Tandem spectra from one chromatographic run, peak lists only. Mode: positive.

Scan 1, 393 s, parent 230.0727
56.9680	2
77.0386	7
95.0474	11
105.0327	79
106.0361	3
116.9995	4
147.9821	1
160.9885	20
165.9872	1
178.9986	42
180.0014	2
184.0014	2
197.0089	79
198.0125	3
203.0571	1
214.9670	1
215.0190	100
216.0226	4
217.0236	1
217.0659	1

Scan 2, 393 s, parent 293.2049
79.0541	6
97.0636	5
105.0319	12
119.0832	7
131.0852	5
150.9821	9
160.9879	23
163.1091	6
168.9902	6
178.9985	39
197.0084	72
215.0187	100
217.0739	8
221.1104	5
227.0565	7
233.0289	7
245.1034	8
247.0802	6
293.2031	6

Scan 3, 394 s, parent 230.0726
56.9673	3
77.0377	7
95.0476	8
105.0326	70
106.0402	2
116.9994	4
160.9886	20
165.9899	1
178.9986	42
180.0023	2
184.0006	2
197.0087	77
198.0133	3
215.0192	100
216.0219	5
217.0245	1

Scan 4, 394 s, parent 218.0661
56.9686	4
77.0383	13
95.0475	19
105.0325	78
116.9993	7
150.9808	7
160.9890	16
167.0342	5
168.9931	5
178.9990	46
184.0054	5
189.0409	7
197.0094	70
202.0085	4
203.0537	6
213.0743	5
215.0189	100
216.0233	7

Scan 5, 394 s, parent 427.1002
84.9589	5
105.0317	100
106.0345	6
109.1001	4
160.9890	12
163.0725	47
178.9993	27
197.0086	52
215.0192	55
216.0221	6
295.0810	6
313.0889	7
357.1903	6
365.1287	8
399.1052	16
400.1093	8
401.1573	8
417.1170	7
419.1754	18
420.1745	6
425.2092	5
427.1012	48

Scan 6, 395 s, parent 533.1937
105.0318	88
106.0349	6
163.0729	71
164.0760	7
179.0010	3
197.0097	8
215.0191	11
313.0908	3
359.0744	4
362.1224	75
363.1254	12
381.0934	3
399.1043	10
503.1303	100
504.1333	30
505.1362	4
521.1415	10
522.1408	3
529.9622	3
530.2964	3
530.3417	3
531.3499	38

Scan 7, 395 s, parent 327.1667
105.0319	100
106.0395	6
107.0851	7
147.1154	6
160.9893	8
163.0735	27
167.0829	22
178.0746	9
178.9990	18
179.0821	8
195.0792	19
197.0082	39
205.0621	6
207.0880	5
215.0181	60
217.0716	5
223.0708	14
233.0298	6
245.1005	9
259.1207	7
309.1539	7
313.0916	7

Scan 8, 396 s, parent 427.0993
105.0316	87
106.0349	12
160.9892	11
163.0726	38
178.9976	19
197.0103	25
215.0194	49
227.1250	8
319.1871	9
337.1989	22
355.2108	21
356.2104	11
365.1267	17
383.1498	13
401.1599	51
402.1656	12
419.1707	100
420.1758	20
421.1650	8
425.2085	14
425.2541	8
427.1003	30

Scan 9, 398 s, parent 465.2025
105.0321	6
125.0939	4
149.0547	4
285.0614	4
295.0674	13
311.0408	4
337.1995	6
365.1404	7
383.1541	9
401.1629	31
402.1635	5
419.1093	5
419.1715	100
420.1747	19
421.1755	9
435.1437	8
437.1824	63
438.1873	9
443.1809	6
461.1944	12
462.2893	6
463.2898	16

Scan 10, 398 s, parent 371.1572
93.0688	8
95.0851	6
105.0307	18
109.0996	9
135.1126	5
149.0567	9
151.1113	7
153.1253	7
154.9291	9
163.0731	10
172.9382	11
177.0025	5
237.1191	5
247.9297	7
327.1683	7
345.1893	17
369.1650	5
369.2961	8
371.1590	100

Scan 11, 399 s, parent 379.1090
95.0483	6
105.0319	66
106.0355	12
160.9924	5
163.0724	61
164.0753	7
197.0085	8
215.0194	8
227.0558	4
227.1967	4
253.1929	4
319.1870	25
320.1857	5
321.1971	4
337.1992	100
338.2013	19
339.2119	4
355.2111	33
356.2122	5
357.2376	6
369.1861	5
377.2228	5

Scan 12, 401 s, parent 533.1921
105.0316	92
106.0352	7
149.0562	4
163.0723	100
164.0757	12
178.9979	6
197.0084	8
215.0188	13
240.0869	4
301.1039	31
341.0642	4
362.1216	84
363.1245	11
381.0945	13
399.1050	46
400.1075	11
503.1296	89
504.1324	27
505.1346	6
521.1390	31
522.1425	10
531.3492	6

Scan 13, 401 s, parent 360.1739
77.0379	2
95.0472	3
105.0317	100
106.0353	7
160.9884	5
163.0725	80
164.0759	8
178.9983	11
197.0087	16
198.0126	1
215.0188	22
216.0222	2
233.0284	1
255.0488	2
313.0905	1
319.0420	2
341.0633	2

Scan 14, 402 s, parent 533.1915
105.0316	98
106.0350	8
163.0723	100
164.0757	12
178.9984	5
197.0083	8
215.0184	13
240.0865	4
301.1041	29
341.0635	4
359.0740	4
362.1214	82
363.1245	11
381.0938	15
399.1040	46
400.1072	12
503.1290	88
504.1325	29
505.1331	6
521.1392	29
522.1422	9
531.3500	5

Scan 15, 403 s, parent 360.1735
77.0379	2
95.0475	2
105.0316	100
106.0350	8
160.9881	4
163.0723	80
164.0757	6
178.9979	9
197.0084	16
198.0118	1
215.0182	20
216.0216	1
233.0298	1
255.0489	1
295.0798	1
319.0443	1
341.0653	1

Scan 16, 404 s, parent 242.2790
77.0389	5
85.1010	4
95.0487	7
98.9834	4
105.0327	85
106.0338	8
116.9956	5
150.9794	9
160.9872	13
163.0757	4
168.9924	5
178.9976	52
180.0007	4
185.0452	4
197.0077	72
198.0129	8
215.0187	100
216.0228	11
233.0287	9
242.2794	16

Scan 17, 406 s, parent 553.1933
105.0311	2
106.0476	5
133.0829	2
149.0567	1
163.0710	3
233.0736	2
242.2780	1
243.0970	1
333.0880	24
334.0913	5
361.1194	1
388.2965	2
399.1041	1
431.1586	15
432.1642	3
433.1656	1
549.9726	2
550.3123	3
551.2219	1
551.3121	10
551.6450	7
553.1940	100

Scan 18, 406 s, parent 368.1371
105.0312	8
106.0351	2
163.0710	3
243.0944	7
244.0986	5
365.1297	39
366.1325	100
368.1408	2

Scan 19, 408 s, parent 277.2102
79.0518	10
81.0689	8
91.0529	10
93.0674	12
95.0834	12
105.0393	9
107.0814	10
109.0993	9
121.0984	10
123.1176	8
135.1134	9
147.1136	10
160.9880	24
178.9981	50
197.0085	81
215.0171	100
231.0848	7
233.0330	8
255.1228	9
271.1188	10
273.1305	46
274.1373	8

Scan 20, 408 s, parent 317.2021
81.0701	2
93.0670	2
105.0320	44
109.0989	1
110.9718	1
119.0829	1
123.1147	1
135.1118	1
146.9931	2
149.0567	100
150.0599	8
151.0633	3
160.9859	1
161.1260	1
215.0167	2
255.1221	2
269.1531	1
271.1164	2
273.1303	3
317.1980	2

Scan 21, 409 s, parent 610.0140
85.0994	1
89.0577	4
121.0619	2
133.0829	7
144.0738	4
147.0770	1
166.0855	2
177.1081	5
188.0990	1
247.1999	4
267.1504	3
291.2248	2
363.1685	1
365.1281	1
407.1960	4
451.2196	4
495.2444	2
606.4128	4
607.4155	3
608.0051	30
608.3401	28
610.0118	100

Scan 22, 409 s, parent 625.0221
89.0579	2
133.0826	3
144.0746	2
177.1080	2
247.1987	2
393.9617	2
407.1947	2
415.9633	1
451.2196	2
455.9779	1
475.9820	2
477.9771	3
495.2455	2
539.9923	10
558.0034	3
622.0145	100
622.3765	2
622.6810	12
622.8787	1
623.0165	28
623.3512	7
625.0209	46

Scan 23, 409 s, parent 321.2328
95.0839	32
105.0307	46
110.9706	16
121.0990	18
128.9827	25
133.0980	41
135.1104	16
146.9910	24
147.1129	19
165.0032	21
185.0495	17
199.0354	18
255.1211	24
256.0915	20
259.1096	22
273.1339	73
274.1332	17
299.1453	28
300.1470	17
319.1868	100
321.2303	82

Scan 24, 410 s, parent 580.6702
89.0591	5
121.0635	3
133.0850	7
144.0758	3
147.0790	1
166.0886	2
177.1101	3
221.1359	1
247.2041	4
291.2303	2
363.1743	2
407.2010	5
451.2249	4
495.2502	3
539.2802	1
578.3602	7
578.6631	35
578.8616	3
578.9979	32
580.6688	100

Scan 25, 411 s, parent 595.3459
89.0589	4
121.0639	2
133.0845	5
144.0763	3
165.0902	1
166.0891	2
177.1105	4
188.1030	1
247.2043	3
277.0923	1
291.2295	2
363.1759	2
407.2007	3
451.2269	4
495.2516	3
592.3433	2
592.4010	2
593.3392	27
593.6732	24
595.3458	100

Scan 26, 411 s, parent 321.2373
105.0670	18
107.0889	20
110.9744	39
123.1157	25
128.9849	32
133.1001	16
136.9994	18
146.9929	25
147.1132	22
165.0072	22
189.0405	29
227.1333	15
231.0877	17
239.0943	16
241.1094	18
255.1240	46
273.1339	100
281.1405	19
299.1432	20
301.1622	18
319.1888	84
321.2339	78

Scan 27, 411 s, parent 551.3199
89.0589	7
121.0636	4
133.0845	7
144.0758	3
165.0878	2
166.0885	2
177.1107	4
247.2033	4
251.0790	2
277.0922	2
291.2292	2
363.1749	2
407.2006	4
451.2257	5
495.2515	3
548.3270	2
548.3776	2
549.3129	56
549.6475	45
551.3188	100

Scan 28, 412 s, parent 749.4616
89.0615	2
121.0662	1
133.0878	4
144.0796	2
147.0826	1
165.0930	1
166.0931	1
177.1147	2
188.1062	1
210.1208	1
221.1418	1
247.2091	3
291.2362	2
407.2097	1
451.2392	1
495.2622	1
746.4520	5
746.9551	4
747.4605	2
749.4612	100

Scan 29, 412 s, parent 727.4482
89.0613	2
121.0666	1
133.0876	4
144.0787	2
166.0925	1
177.1142	2
188.1053	1
221.1415	1
247.2092	2
291.2361	2
407.2090	1
451.2371	1
495.2643	1
724.4388	4
724.9409	4
725.4440	2
725.9449	1
727.4475	100

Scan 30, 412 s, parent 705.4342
89.0612	1
121.0666	1
133.0878	4
144.0792	1
147.0820	1
165.0924	1
166.0927	1
177.1149	2
188.1063	1
247.2092	3
291.2355	1
337.2100	1
365.1410	1
407.2099	1
451.2358	1
495.2620	1
702.4247	6
702.9277	5
703.4292	2
703.9295	1
705.4338	100

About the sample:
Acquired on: impact
Method: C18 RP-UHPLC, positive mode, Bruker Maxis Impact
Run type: blank
Project: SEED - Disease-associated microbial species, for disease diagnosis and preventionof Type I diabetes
